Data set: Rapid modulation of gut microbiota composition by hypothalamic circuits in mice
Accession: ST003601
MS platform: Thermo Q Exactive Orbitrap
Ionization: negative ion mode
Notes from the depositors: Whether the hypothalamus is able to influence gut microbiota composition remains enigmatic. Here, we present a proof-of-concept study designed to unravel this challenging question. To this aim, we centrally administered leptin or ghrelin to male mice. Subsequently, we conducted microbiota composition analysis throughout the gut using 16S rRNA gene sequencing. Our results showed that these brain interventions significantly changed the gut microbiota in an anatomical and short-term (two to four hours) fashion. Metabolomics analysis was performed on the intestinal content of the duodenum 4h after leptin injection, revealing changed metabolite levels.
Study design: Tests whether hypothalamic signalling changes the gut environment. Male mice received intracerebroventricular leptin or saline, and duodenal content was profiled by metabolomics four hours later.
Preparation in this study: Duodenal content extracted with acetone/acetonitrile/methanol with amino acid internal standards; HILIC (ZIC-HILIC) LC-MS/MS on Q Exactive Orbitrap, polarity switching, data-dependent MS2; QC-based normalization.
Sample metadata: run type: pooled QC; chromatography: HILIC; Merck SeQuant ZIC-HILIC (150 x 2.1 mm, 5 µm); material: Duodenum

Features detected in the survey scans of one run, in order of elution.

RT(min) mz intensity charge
2.82 73.9707 2.4e4 -
2.87 215.1041 5.3e5 -
2.87 328.1879 3.3e5 1
2.87 443.1920 2.1e5 -
2.87 321.0948 1.8e5 -
2.87 336.1484 1.2e5 -
2.87 278.0992 1.2e5 -
2.87 509.2753 1.0e5 -
2.87 429.1766 9.4e4 -
2.87 182.9230 7.1e4 -
2.87 390.1231 5.7e4 -
2.87 259.8159 5.2e4 -
2.87 154.0157 4.8e4 -
2.87 122.0260 4.0e4 -
2.87 196.0217 3.9e4 -
2.93 278.1067 2.0e5 -
2.93 165.0236 9.6e4 -
2.93 401.1819 8.2e4 -
2.93 197.9907 8.1e4 -
2.93 144.9609 3.3e4 -
2.98 112.9729 3.0e5 -
2.98 224.8039 2.3e5 -
2.98 294.0942 1.3e5 -
2.98 267.0749 1.1e5 -
2.98 273.1089 8.9e4 -
2.98 136.9926 5.9e4 -
2.98 79.9572 5.6e4 -
2.98 405.2132 4.8e4 -
2.98 157.0519 3.0e4 -
2.98 142.9250 2.8e4 -
2.98 120.0214 2.6e4 -
3.04 172.9113 4.6e5 -
3.04 162.0571 3.2e5 -
3.04 106.0421 2.0e5 -
3.04 193.0362 8.7e4 -
3.04 133.9965 3.4e4 -
3.09 196.9767 4.1e5 -
3.09 128.0704 1.5e5 -
3.09 223.0649 1.3e5 -
3.14 182.9827 3.6e5 -
3.14 246.9921 1.3e5 -
3.14 91.0269 1.2e5 -
3.14 512.3197 1.2e5 -
3.25 305.0812 3.9e5 -
3.25 84.9912 2.6e5 -
3.25 255.8219 1.6e5 -
3.25 373.1731 1.6e5 -
3.25 433.2081 1.3e5 -
3.25 436.1687 1.3e5 -
3.25 90.9806 1.2e5 -
3.25 158.8477 1.1e5 -
3.25 145.9247 7.2e4 -
3.25 137.0004 6.1e4 -
3.25 479.1922 6.0e4 -
3.25 509.2386 5.4e4 -
3.25 441.1769 3.9e4 -
3.25 142.9996 2.9e4 -
3.31 275.0229 5.2e5 -
3.31 130.9312 4.2e5 -
3.31 494.2577 3.9e5 -
3.31 220.9628 3.8e5 -
3.31 247.0031 3.4e5 -
3.31 183.0073 3.3e5 -
3.31 310.9318 2.9e5 -
3.31 302.1356 2.8e5 -
3.31 333.0075 2.8e5 -
3.31 84.0096 2.8e5 -
3.31 528.2625 2.8e5 -
3.31 161.0466 2.6e5 -
3.31 136.8928 2.4e5 -
3.31 531.2986 2.4e5 -
3.31 545.2778 2.3e5 -
3.31 63.9925 1.9e5 -
3.31 320.1175 1.8e5 -
3.31 265.1477 1.8e5 -
3.31 107.9951 1.7e5 -
3.31 216.9814 1.3e5 -
3.31 91.9905 1.3e5 -
3.31 133.0519 1.2e5 -
3.31 527.2677 1.1e5 -
3.31 72.9932 1.1e5 -
3.31 118.9053 1.0e5 -
3.31 166.0155 1.0e5 -
3.31 135.8959 9.2e4 -
3.31 140.9874 9.2e4 -
3.31 114.0209 8.5e4 -
3.31 62.9853 8.2e4 -
3.31 138.9719 7.2e4 -
3.31 334.1330 7.1e4 -
3.31 221.0128 6.4e4 -
3.31 169.0153 6.0e4 -
3.31 120.9025 5.6e4 -
3.31 362.9735 5.4e4 -
3.31 171.0674 5.4e4 -
3.31 151.9999 4.8e4 -
3.31 168.9821 4.5e4 -
3.31 232.9318 4.3e4 -
3.31 293.1770 4.2e4 -
3.31 62.0012 4.2e4 -
3.31 115.0413 4.1e4 -
3.31 143.0361 3.7e4 -
3.31 152.9969 3.2e4 -
3.36 144.9246 4.4e5 -
3.36 235.0493 4.3e5 -
3.36 308.1537 4.2e5 -
3.36 164.9872 4.2e5 -
3.36 169.0516 3.6e5 1
3.36 510.2881 2.5e5 -
3.36 241.0124 2.5e5 -
3.36 159.0309 2.4e5 -
3.36 96.0099 2.1e5 -
3.36 218.0132 2.0e5 -
3.36 167.0394 2.0e5 -
3.36 119.0362 1.9e5 -
3.36 508.3276 1.9e5 -
3.36 243.9680 1.9e5 -
3.36 116.9299 1.9e5 -
3.36 129.0206 1.8e5 -
3.36 312.9290 1.8e5 -
3.36 445.2079 1.8e5 -
3.36 218.9973 1.6e5 -
3.36 325.1841 1.6e5 -
3.36 311.1684 1.6e5 -
3.36 100.0049 1.3e5 -
3.36 259.0223 1.2e5 -
3.36 84.9436 1.2e5 -
3.36 156.0063 1.1e5 -
3.36 308.1175 1.1e5 -
3.36 268.0047 1.1e5 -
3.36 553.3366 1.1e5 -
3.36 349.0023 1.1e5 -
3.36 130.0522 1.0e5 -
3.36 127.0161 1.0e5 -
3.36 339.2000 1.0e5 -
3.36 529.2836 9.9e4 -
3.36 116.9084 9.8e4 -
3.36 444.2075 9.6e4 -
3.36 120.9977 9.3e4 -
3.36 174.0240 9.2e4 -
3.36 221.0306 8.8e4 -
3.36 139.0049 8.7e4 -
3.36 429.2136 8.7e4 -
3.36 723.4975 8.6e4 -
3.36 338.1126 8.6e4 -
3.36 125.0005 8.6e4 -
3.36 99.0096 8.1e4 -
3.36 379.2130 8.0e4 -
3.36 695.4674 7.8e4 -
3.36 271.0045 7.6e4 -
3.36 390.1596 7.2e4 -
3.36 406.1546 6.5e4 -
3.36 122.9771 6.4e4 -
3.36 696.4712 6.0e4 -
3.36 404.1760 4.9e4 -
3.36 154.0157 4.9e4 -
3.36 155.0473 4.8e4 -
3.36 128.9302 4.6e4 -
3.36 203.0567 4.0e4 -
3.36 140.0002 3.9e4 -
3.36 90.9865 3.5e4 -
3.36 211.0365 3.5e4 -
3.36 187.0986 3.4e4 -
3.36 91.0204 3.2e4 -
3.42 164.8371 3.7e5 -
3.42 262.0678 3.4e5 -
3.42 318.1129 2.6e5 -
3.42 238.0214 2.6e5 -
3.42 112.9910 1.1e5 -
3.42 113.0005 1.1e5 -
3.42 126.0209 8.3e4 -
3.42 286.0414 6.2e4 -
3.42 85.0048 5.0e4 -
3.42 187.9424 4.4e4 -
3.42 174.0418 4.3e4 -
3.42 165.0428 3.8e4 -
3.42 301.0164 3.5e4 -
3.42 236.0053 3.4e4 -
3.42 112.0166 2.6e4 -
3.42 166.0269 2.5e4 -
3.42 101.9347 1.9e4 -
3.47 182.9980 3.6e5 -
3.47 687.3559 3.3e5 -
3.47 467.1918 3.3e5 -
3.47 144.0677 2.7e5 -
3.47 254.0153 2.6e5 -
3.47 164.0478 6.7e4 -
3.47 189.0540 5.5e4 -
3.47 167.8376 4.0e4 -
3.47 151.0160 3.9e4 -
3.47 150.0019 3.9e4 -
3.47 399.1663 3.4e4 -
3.52 197.8085 2.3e5 -
3.52 239.0774 2.2e5 -
3.52 263.0381 2.2e5 -
3.52 195.8114 1.9e5 -
3.52 106.0422 1.7e5 -
3.52 199.8056 1.0e5 -
3.52 116.0366 1.0e5 -
3.52 113.0257 9.2e4 -
3.52 276.9885 6.6e4 -
